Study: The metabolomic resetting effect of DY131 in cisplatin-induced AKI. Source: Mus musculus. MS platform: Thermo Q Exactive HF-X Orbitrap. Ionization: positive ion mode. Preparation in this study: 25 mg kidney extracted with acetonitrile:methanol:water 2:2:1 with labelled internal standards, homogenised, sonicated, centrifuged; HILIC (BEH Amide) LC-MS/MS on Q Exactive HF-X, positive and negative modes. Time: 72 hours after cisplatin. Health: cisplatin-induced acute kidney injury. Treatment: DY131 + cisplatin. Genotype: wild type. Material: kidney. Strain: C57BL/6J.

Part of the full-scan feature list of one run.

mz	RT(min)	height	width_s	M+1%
434.7	9.05	1.6e5	4	-
435.2	9.05	7.5e4	5	-
337.1	9.06	6.3e4	114	21
228.2	9.06	4.6e4	54	-
309.2	9.06	2.1e4	28	-
278.1	9.06	2.0e4	31	-
209.2	9.08	6.1e4	13	-
312.2	9.08	3.4e4	5	-
195.1	9.08	2.6e4	16	-
373.9	9.08	1.5e4	13	-
81.1	9.08	9.4e3	8	-
144.1	9.09	1.0e5	5	-
491.8	9.09	1.0e5	4	-
492.3	9.09	3.8e4	3	-
263.0	9.09	1.1e4	37	-
427.7	9.11	6.4e4	5	-
428.2	9.11	3.2e4	4	-
281.1	9.11	1.8e4	65	-
432.2	9.11	1.2e4	59	-
385.7	9.13	8.0e4	4	-
193.1	9.13	6.8e4	7	-
236.1	9.13	6.8e4	13	-
212.2	9.13	5.2e4	33	-
280.2	9.13	2.5e4	77	-
323.2	9.13	2.3e4	93	-
234.1	9.13	2.1e4	9	-
420.3	9.13	1.3e4	35	-
297.2	9.13	1.3e4	13	-
165.1	9.14	1.5e5	56	-
225.2	9.14	1.0e5	20	-
237.2	9.14	7.3e4	21	-
182.1	9.14	4.4e4	120	-
325.2	9.14	3.6e4	27	-
217.1	9.14	3.1e4	45	-
408.2	9.14	2.7e4	34	-
203.1	9.14	2.0e4	11	-
173.1	9.14	1.7e4	78	-
370.1	9.14	1.3e4	11	-
178.1	9.14	1.3e4	6	-
310.2	9.16	8.3e4	91	-
